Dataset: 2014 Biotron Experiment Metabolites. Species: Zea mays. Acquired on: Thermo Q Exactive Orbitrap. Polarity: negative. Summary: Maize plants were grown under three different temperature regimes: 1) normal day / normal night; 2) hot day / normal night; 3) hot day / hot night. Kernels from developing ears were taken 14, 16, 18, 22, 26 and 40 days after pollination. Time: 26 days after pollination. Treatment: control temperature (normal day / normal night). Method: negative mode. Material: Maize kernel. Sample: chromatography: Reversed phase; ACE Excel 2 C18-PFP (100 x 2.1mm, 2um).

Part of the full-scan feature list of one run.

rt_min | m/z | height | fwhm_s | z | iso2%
2.01 | 310.978 | 9.0e4 | 12 | - | -
2.01 | 370.958 | 5.8e4 | 14 | - | -
2.01 | 157.979 | 3.6e4 | 35 | - | -
2.01 | 111.009 | 3.6e5 | 13 | - | -
2.01 | 274.972 | 2.0e5 | 14 | - | -
2.01 | 130.051 | 1.2e5 | 15 | - | -
2.01 | 312.926 | 7.7e4 | 14 | - | -
2.01 | 300.948 | 3.6e4 | 12 | - | -
2.02 | 213.002 | 4.0e5 | 14 | 1 | -
2.02 | 324.978 | 1.3e5 | 13 | - | -
2.02 | 234.984 | 1.1e5 | 14 | - | -
2.02 | 252.947 | 8.9e4 | 13 | - | -
2.02 | 248.978 | 8.6e4 | 14 | - | -
2.02 | 342.959 | 1.0e5 | 14 | - | -
2.02 | 427.010 | 5.8e4 | 11 | 1 | -
2.02 | 270.960 | 5.6e4 | 15 | - | -
2.02 | 332.960 | 4.8e4 | 13 | - | -
2.02 | 414.974 | 4.6e4 | 14 | - | -
2.03 | 348.977 | 1.8e5 | 14 | - | -
2.03 | 364.941 | 7.8e4 | 14 | - | -
2.03 | 290.944 | 7.4e4 | 13 | - | -
2.03 | 254.990 | 5.5e4 | 13 | - | -
2.03 | 304.000 | 3.6e4 | 12 | - | -
2.03 | 88.978 | 4.5e4 | 23 | - | -
2.04 | 281.992 | 5.7e4 | 14 | - | -
2.05 | 78.958 | 4.4e4 | 6 | - | -
2.05 | 286.933 | 3.7e4 | 49 | - | -
2.05 | 266.905 | 3.7e4 | 19 | - | -
2.05 | 300.902 | 3.3e4 | 45 | - | -
2.05 | 314.932 | 6.9e4 | 39 | - | -
2.09 | 96.960 | 2.5e5 | 36 | - | -
2.11 | 362.051 | 3.3e5 | 16 | 1 | -
2.12 | 226.927 | 8.3e4 | 61 | - | -
2.12 | 137.036 | 9.1e4 | 14 | - | -
2.13 | 384.032 | 5.2e4 | 13 | - | -
2.13 | 78.958 | 3.6e4 | 6 | - | -
2.14 | 111.009 | 1.3e5 | 6 | - | -
2.14 | 334.911 | 1.1e5 | 47 | - | -
2.14 | 142.998 | 3.5e4 | 11 | - | -
2.15 | 245.077 | 3.3e4 | 19 | - | -
2.16 | 71.013 | 9.1e4 | 12 | - | -
2.16 | 272.986 | 7.6e4 | 9 | - | -
2.16 | 244.961 | 9.1e4 | 9 | - | -
2.16 | 166.924 | 5.8e4 | 53 | - | -
2.16 | 158.993 | 5.4e4 | 9 | - | -
2.16 | 172.962 | 5.0e4 | 9 | - | -
2.17 | 116.007 | 1.1e5 | 9 | - | -
2.17 | 180.899 | 7.5e4 | 51 | - | -
2.17 | 154.928 | 4.7e4 | 54 | - | -
2.17 | 272.961 | 7.0e4 | 8 | - | -
2.17 | 204.973 | 4.2e4 | 10 | - | -
2.17 | 446.906 | 3.8e4 | 23 | - | -
2.17 | 226.981 | 3.5e4 | 9 | - | -
2.19 | 468.129 | 3.8e4 | 16 | - | -
2.19 | 238.932 | 6.2e4 | 19 | - | -
2.19 | 139.004 | 4.8e4 | 69 | - | -
2.19 | 233.030 | 3.7e4 | 7 | - | -
2.20 | 234.962 | 3.4e4 | 8 | - | -
2.20 | 222.919 | 5.0e4 | 50 | - | -
2.20 | 204.902 | 3.9e4 | 58 | - | -
2.21 | 326.903 | 1.0e5 | 48 | - | -
2.21 | 188.907 | 4.4e4 | 50 | - | -
2.22 | 378.917 | 1.2e5 | 47 | - | -
2.22 | 394.891 | 5.6e4 | 47 | - | -
2.22 | 376.902 | 4.6e4 | 19 | - | -
2.22 | 136.910 | 3.7e4 | 48 | - | -
2.22 | 402.898 | 3.4e4 | 36 | - | -
2.22 | 102.956 | 2.9e5 | 57 | - | -
2.22 | 310.931 | 2.5e5 | 54 | 1 | 5
2.22 | 232.944 | 1.5e5 | 54 | - | -
2.22 | 254.926 | 9.9e4 | 49 | - | -
2.22 | 226.966 | 4.1e4 | 52 | - | -
2.22 | 124.983 | 3.6e4 | 55 | - | -
2.23 | 308.915 | 7.7e4 | 46 | - | -
2.23 | 384.935 | 7.0e4 | 20 | - | -
2.23 | 243.947 | 3.7e4 | 47 | - | -
2.24 | 246.945 | 1.6e5 | 48 | - | -
2.24 | 320.886 | 5.6e4 | 54 | - | -
2.24 | 290.935 | 5.0e4 | 38 | - | -
2.24 | 284.917 | 4.0e4 | 43 | - | -
2.24 | 78.959 | 3.6e4 | 6 | - | -
2.24 | 249.964 | 3.6e4 | 21 | - | -
2.24 | 196.894 | 3.4e4 | 50 | - | -
2.24 | 129.976 | 7.3e4 | 38 | - | -
2.24 | 372.901 | 3.9e4 | 46 | - | -
2.24 | 176.960 | 3.8e4 | 58 | - | -
2.25 | 316.948 | 2.1e5 | 51 | - | -
2.25 | 232.915 | 4.7e4 | 54 | - | -
2.25 | 322.914 | 3.8e4 | 15 | - | -
2.25 | 170.944 | 3.3e4 | 33 | - | -
2.26 | 104.954 | 1.1e5 | 56 | - | -
2.26 | 256.900 | 4.4e4 | 40 | - | -
2.26 | 88.978 | 3.8e4 | 4 | - | -
2.27 | 111.009 | 9.0e4 | 3 | - | -
2.27 | 201.038 | 1.0e5 | 6 | - | -
2.28 | 215.054 | 4.5e4 | 6 | - | -
2.29 | 197.963 | 4.1e4 | 38 | - | -
2.29 | 111.009 | 8.8e4 | 13 | - | -
2.29 | 150.963 | 5.7e4 | 252 | - | -
2.30 | 306.926 | 1.5e5 | 247 | - | -
2.30 | 78.958 | 3.5e4 | 6 | - | -
2.31 | 100.004 | 1.3e5 | 11 | - | -
2.31 | 342.963 | 1.2e5 | 17 | - | -
2.31 | 255.012 | 4.9e4 | 7 | - | -
2.31 | 142.051 | 4.1e4 | 14 | - | -
2.31 | 127.003 | 3.6e4 | 5 | - | -
2.32 | 117.006 | 1.3e5 | 2 | - | -
2.32 | 147.030 | 6.5e4 | 13 | - | -
2.33 | 273.059 | 5.2e4 | 6 | - | -
2.33 | 147.066 | 2.4e5 | 12 | - | -
2.33 | 252.994 | 1.3e5 | 13 | - | -
2.33 | 284.931 | 1.3e5 | 13 | - | -
2.34 | 336.946 | 1.8e5 | 15 | - | -
2.34 | 176.975 | 1.1e5 | 13 | - | -
2.34 | 360.926 | 6.0e4 | 13 | - | -
2.34 | 264.947 | 5.2e4 | 14 | - | -
2.34 | 116.993 | 5.2e4 | 8 | - | -
2.34 | 430.949 | 4.8e4 | 9 | - | -
2.35 | 258.959 | 1.4e5 | 13 | - | -
2.35 | 236.969 | 1.1e5 | 10 | - | -
2.35 | 207.992 | 1.1e5 | 13 | 1 | -
2.35 | 362.964 | 9.7e4 | 9 | - | -
2.35 | 222.956 | 5.6e4 | 10 | - | -
2.35 | 368.978 | 1.1e5 | 11 | - | -
2.35 | 459.135 | 5.9e4 | 10 | - | -
2.35 | 258.951 | 4.0e4 | 10 | - | -
2.35 | 290.923 | 3.8e4 | 11 | - | -
2.35 | 275.979 | 3.6e4 | 14 | - | -
2.36 | 196.960 | 1.0e5 | 14 | - | -
2.36 | 331.028 | 8.2e4 | 10 | - | -
2.36 | 386.942 | 4.5e4 | 9 | - | -
2.36 | 99.008 | 3.9e5 | 9 | - | -
2.36 | 100.004 | 1.4e5 | 10 | - | -
2.36 | 90.992 | 9.2e4 | 2 | - | -
2.36 | 376.987 | 5.6e4 | 8 | - | -
2.36 | 384.970 | 3.7e4 | 9 | - | -
2.36 | 391.019 | 3.6e4 | 7 | - | -
2.37 | 180.990 | 2.0e5 | 11 | - | -
2.37 | 292.939 | 9.3e4 | 13 | - | -
2.37 | 226.949 | 4.1e4 | 10 | - | -
2.38 | 216.944 | 4.0e5 | 12 | - | -
2.38 | 294.975 | 2.5e5 | 8 | 1 | 18
2.38 | 198.953 | 2.4e5 | 11 | - | -
2.38 | 314.987 | 5.9e4 | 9 | - | -
2.38 | 567.915 | 4.1e4 | 3 | - | -
2.38 | 266.944 | 3.8e4 | 15 | - | -
2.38 | 412.969 | 3.5e4 | 7 | - | -
2.38 | 174.978 | 3.5e5 | 13 | 1 | -
2.38 | 318.998 | 1.8e5 | 8 | - | -
2.38 | 397.036 | 1.2e5 | 7 | - | -
2.38 | 340.973 | 1.1e5 | 10 | - | -
2.38 | 272.992 | 1.1e5 | 8 | - | -
2.38 | 288.965 | 1.0e5 | 9 | - | -
2.38 | 369.005 | 9.7e4 | 8 | - | -
2.38 | 178.994 | 8.3e4 | 13 | - | -
2.38 | 434.983 | 7.7e4 | 7 | - | -
2.38 | 232.988 | 3.5e4 | 6 | - | -
2.38 | 436.966 | 3.3e4 | 3 | - | -
2.39 | 250.978 | 2.3e5 | 14 | - | -
2.39 | 246.977 | 1.7e5 | 12 | - | -
2.39 | 318.955 | 1.3e5 | 8 | 1 | -
2.39 | 310.947 | 1.2e5 | 9 | - | -
2.39 | 419.018 | 6.3e4 | 7 | - | -
2.39 | 390.987 | 5.9e4 | 9 | - | -
2.39 | 318.965 | 4.6e4 | 15 | - | -
2.39 | 214.948 | 3.6e4 | 10 | - | -
2.39 | 257.947 | 3.3e4 | 10 | - | -
2.39 | 139.001 | 3.8e5 | 12 | 1 | -
2.39 | 214.996 | 1.5e5 | 10 | - | -
2.39 | 325.015 | 1.1e5 | 9 | 1 | -
2.39 | 441.000 | 6.9e4 | 8 | - | -
2.39 | 334.956 | 4.7e4 | 10 | - | -
2.39 | 190.943 | 4.0e4 | 10 | - | -
2.40 | 119.023 | 3.8e5 | 9 | - | -
2.40 | 172.954 | 5.0e4 | 12 | - | -
2.40 | 413.000 | 4.8e4 | 7 | - | -
2.40 | 322.898 | 4.2e4 | 28 | - | -
2.40 | 398.968 | 3.5e4 | 8 | - | -
2.40 | 214.923 | 3.3e4 | 7 | - | -
2.40 | 116.986 | 1.3e5 | 9 | - | -
2.40 | 260.934 | 5.1e4 | 10 | - | -
2.40 | 204.993 | 3.8e4 | 12 | - | -
2.40 | 88.966 | 3.3e4 | 10 | - | -
2.41 | 75.008 | 1.6e5 | 5 | - | -
2.41 | 352.918 | 5.7e4 | 15 | - | -
2.41 | 406.952 | 4.6e4 | 7 | - | -
2.41 | 378.934 | 4.4e4 | 10 | - | -
2.41 | 117.033 | 1.4e5 | 5 | - | -
2.41 | 173.009 | 1.1e5 | 22 | - | -
2.42 | 201.997 | 6.8e4 | 10 | - | -
2.42 | 259.032 | 6.3e4 | 8 | - | -
2.42 | 223.956 | 4.9e4 | 10 | - | -
2.42 | 456.965 | 3.7e4 | 8 | - | -
2.43 | 290.967 | 6.5e4 | 11 | - | -
2.43 | 404.933 | 5.3e4 | 17 | - | -
2.43 | 206.915 | 4.9e4 | 10 | - | -
2.43 | 117.053 | 1.0e5 | 4 | - | -
2.43 | 282.916 | 4.2e4 | 9 | - | -
2.44 | 103.040 | 6.0e4 | 16 | - | -
2.44 | 269.962 | 3.8e4 | 14 | - | -
